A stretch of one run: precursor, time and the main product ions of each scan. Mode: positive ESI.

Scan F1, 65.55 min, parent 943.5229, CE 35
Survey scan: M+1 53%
Vs (60-100%) at m/z 797.1810.
S (25-60%) at m/z 599.2531; 617.0643; 441.2578.
M (5-25%) at m/z 798.3228; 423.3735; 600.2555; 605.2189; 581.4234; 781.2023; 618.0115; 442.3734; 635.1992.
W (0-5%) at m/z 762.8789; 925.0259; 424.4387; 582.4060; 634.5535; 458.8036.

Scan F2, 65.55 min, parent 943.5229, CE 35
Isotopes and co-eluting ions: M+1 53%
Vs (60-100%) at m/z 607.2100; 616.7516.
S (25-60%) at m/z 601.5325; 798.1003; 799.3831; 599.9116; 583.0169.

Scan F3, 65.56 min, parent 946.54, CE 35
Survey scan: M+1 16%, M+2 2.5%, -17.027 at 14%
Vs (60-100%) at m/z 701.2571.
S (25-60%) at m/z 789.3382.
M (5-25%) at m/z 564.1472.

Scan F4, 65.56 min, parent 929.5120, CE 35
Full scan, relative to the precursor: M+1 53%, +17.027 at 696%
Vs (60-100%) at m/z 591.8788.
M (5-25%) at m/z 899.9518.

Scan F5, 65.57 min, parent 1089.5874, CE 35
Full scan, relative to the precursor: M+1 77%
Vs (60-100%) at m/z 862.6052.
S (25-60%) at m/z 535.7294; 867.3073.
M (5-25%) at m/z 967.7043; 1047.8860; 1000.6780.

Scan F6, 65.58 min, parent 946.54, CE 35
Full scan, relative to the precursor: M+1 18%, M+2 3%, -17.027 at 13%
Vs (60-100%) at m/z 928.6172; 777.8161.
S (25-60%) at m/z 814.9078.

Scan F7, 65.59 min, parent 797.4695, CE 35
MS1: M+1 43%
Vs (60-100%) at m/z 599.2380.
S (25-60%) at m/z 423.4045; 441.2950.
M (5-25%) at m/z 581.3696; 405.3324; 617.1171.
W (0-5%) at m/z 363.3103; 634.8629.

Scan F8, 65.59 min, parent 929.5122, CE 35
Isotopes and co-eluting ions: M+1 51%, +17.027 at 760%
Vs (60-100%) at m/z 617.4016; 916.1304; 405.0465.
S (25-60%) at m/z 702.6960.
M (5-25%) at m/z 744.5885; 548.4326; 689.6920; 563.1817.

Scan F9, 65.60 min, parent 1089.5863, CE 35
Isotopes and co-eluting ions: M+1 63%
Vs (60-100%) at m/z 627.4121; 430.3752.
S (25-60%) at m/z 945.3392; 780.4271.

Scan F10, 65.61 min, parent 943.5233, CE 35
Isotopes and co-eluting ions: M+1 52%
Vs (60-100%) at m/z 797.1785.
S (25-60%) at m/z 599.3179; 441.2983; 617.1891.
M (5-25%) at m/z 423.3143; 798.2955; 605.1762; 600.2944; 781.0434; 581.4152; 635.0732; 616.5727; 442.3904; 618.1397; 763.0742.
W (0-5%) at m/z 424.4269; 598.6927; 925.0483; 767.1451; 405.3423.

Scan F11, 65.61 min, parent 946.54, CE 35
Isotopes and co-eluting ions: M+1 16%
Vs (60-100%) at m/z 618.1412.

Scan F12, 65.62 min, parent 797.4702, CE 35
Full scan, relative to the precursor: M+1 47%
Vs (60-100%) at m/z 599.2291; 441.3929.
S (25-60%) at m/z 423.3550; 581.5438.
M (5-25%) at m/z 617.2343.
W (0-5%) at m/z 405.4409; 537.0179; 616.4172; 458.9552; 545.6646.

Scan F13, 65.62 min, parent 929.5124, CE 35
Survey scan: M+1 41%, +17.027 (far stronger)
Vs (60-100%) at m/z 599.4168.
M (5-25%) at m/z 718.2900; 662.5327; 616.9783.

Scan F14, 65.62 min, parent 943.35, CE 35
Vs (60-100%) at m/z 444.2970; 755.3185.
S (25-60%) at m/z 604.9470; 763.3552.

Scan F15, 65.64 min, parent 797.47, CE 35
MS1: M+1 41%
Vs (60-100%) at m/z 599.2830; 441.3660.
S (25-60%) at m/z 423.4627.
M (5-25%) at m/z 617.1385; 581.3665; 405.3411; 351.2890.
W (0-5%) at m/z 634.7661.

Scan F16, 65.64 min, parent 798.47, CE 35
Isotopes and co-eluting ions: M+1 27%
Vs (60-100%) at m/z 600.3315.
S (25-60%) at m/z 442.3911; 617.8922; 424.3539.
M (5-25%) at m/z 599.3725; 441.3288; 423.3572; 582.6791; 356.2072; 364.0694; 329.2969; 767.0073; 338.9775; 581.0822; 453.4236.
W (0-5%) at m/z 408.3674; 588.4617; 405.4206; 365.8623; 247.3134; 420.4154; 773.5280.

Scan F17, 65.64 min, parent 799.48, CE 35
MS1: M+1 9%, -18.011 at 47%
Vs (60-100%) at m/z 601.4055; 424.9481; 599.4789; 443.4138; 583.4042; 600.1277.
S (25-60%) at m/z 405.4213; 442.5220; 423.3890; 582.3730; 425.8069; 619.2487.
M (5-25%) at m/z 781.6021; 366.0103; 247.2786; 721.7635; 246.2958; 407.7373; 434.6984; 460.4455; 366.7879; 455.4281.

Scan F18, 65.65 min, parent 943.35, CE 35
Vs (60-100%) at m/z 490.0788.

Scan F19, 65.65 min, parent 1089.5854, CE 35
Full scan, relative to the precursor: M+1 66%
Vs (60-100%) at m/z 571.1368.

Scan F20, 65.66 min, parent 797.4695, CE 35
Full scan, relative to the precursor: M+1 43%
Vs (60-100%) at m/z 600.3923.
S (25-60%) at m/z 442.2234; 423.3105; 441.3241; 424.4061; 599.3880; 582.3538; 617.0625.
M (5-25%) at m/z 618.1445; 581.4389; 383.4344; 635.1364; 405.3940.
W (0-5%) at m/z 406.3331; 354.3563; 284.8770; 417.4548; 459.4165; 384.2666; 436.3514.

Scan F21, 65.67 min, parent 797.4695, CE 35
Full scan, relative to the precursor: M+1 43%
Vs (60-100%) at m/z 442.3203.
S (25-60%) at m/z 601.3544; 600.4291; 443.3810; 441.4029.
M (5-25%) at m/z 424.5098; 583.2032; 423.4758; 581.3023; 599.5500; 617.7014; 247.7528; 245.2350; 397.3170; 619.0656; 583.8477; 366.0671; 435.3670; 617.0117; 572.3804.
W (0-5%) at m/z 383.4515; 360.9025.

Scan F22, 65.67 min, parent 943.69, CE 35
Vs (60-100%) at m/z 797.1459; 599.2874.
S (25-60%) at m/z 617.1726.
M (5-25%) at m/z 423.5093; 581.4842; 441.3134; 605.2110.
W (0-5%) at m/z 767.4772.

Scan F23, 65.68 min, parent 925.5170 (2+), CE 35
Vs (60-100%) at m/z 1607.3541.
S (25-60%) at m/z 1736.5325; 1735.9144; 1602.8934; 1827.0533; 1801.0110; 1300.4154; 1816.3114; 1788.9594.
M (5-25%) at m/z 683.3961; 1823.6920; 1813.6342; 969.3987; 551.8848; 1369.9259; 1286.4183; 498.4971; 1497.5911; 1844.3772; 1849.7455; 1837.8756.
W (0-5%) at m/z 1746.5813.

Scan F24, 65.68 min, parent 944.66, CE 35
Vs (60-100%) at m/z 797.1885; 599.3332.
S (25-60%) at m/z 617.0909; 798.3055; 441.3001.
M (5-25%) at m/z 600.3902; 423.3351; 605.1744; 618.2150; 442.4021; 781.1646; 581.3597; 635.2892; 424.3438; 762.9886; 925.0886.
W (0-5%) at m/z 582.5013; 606.1594; 634.6796; 767.2212; 405.2891; 458.9821.

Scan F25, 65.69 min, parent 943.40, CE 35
Vs (60-100%) at m/z 844.2882; 925.6321.

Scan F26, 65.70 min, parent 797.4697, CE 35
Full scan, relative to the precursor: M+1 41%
Vs (60-100%) at m/z 600.2822; 441.4861.
S (25-60%) at m/z 424.4272; 442.3798.
M (5-25%) at m/z 582.0096; 423.2006; 406.4465; 779.9887; 618.0703; 599.0060; 539.4174; 582.8857.
W (0-5%) at m/z 268.2149; 678.6160.

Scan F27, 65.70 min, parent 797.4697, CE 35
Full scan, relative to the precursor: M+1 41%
Vs (60-100%) at m/z 601.3732.
S (25-60%) at m/z 443.3959; 442.3939; 424.4409.
M (5-25%) at m/z 441.4709; 600.3569; 423.2198; 583.4684; 616.9034; 617.8008; 599.3892.
W (0-5%) at m/z 565.5287; 405.7026; 780.7690; 618.9903.

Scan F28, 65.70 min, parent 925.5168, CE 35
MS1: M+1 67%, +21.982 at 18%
Vs (60-100%) at m/z 749.7016; 442.1417; 779.3474.
M (5-25%) at m/z 778.2524; 323.0641.

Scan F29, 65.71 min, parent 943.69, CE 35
Vs (60-100%) at m/z 797.2149; 599.3343; 617.1146; 441.2950.
S (25-60%) at m/z 423.2549.
M (5-25%) at m/z 634.9809; 605.1370; 781.4293; 581.3896; 308.7334; 767.4166; 458.7646; 383.3378; 780.6591; 466.9858; 430.8358.
W (0-5%) at m/z 698.6083; 924.8716; 618.5070; 621.2520; 620.5458; 727.1641.

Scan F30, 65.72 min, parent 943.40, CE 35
Vs (60-100%) at m/z 887.0128.
S (25-60%) at m/z 707.5704.
M (5-25%) at m/z 599.2923; 608.1701; 495.5237; 924.8310; 480.3858.
W (0-5%) at m/z 816.8398.

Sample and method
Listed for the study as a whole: food metagenome, blank sample
Instrument: LTQ-FT (Thermo Fisher Scientific)
Run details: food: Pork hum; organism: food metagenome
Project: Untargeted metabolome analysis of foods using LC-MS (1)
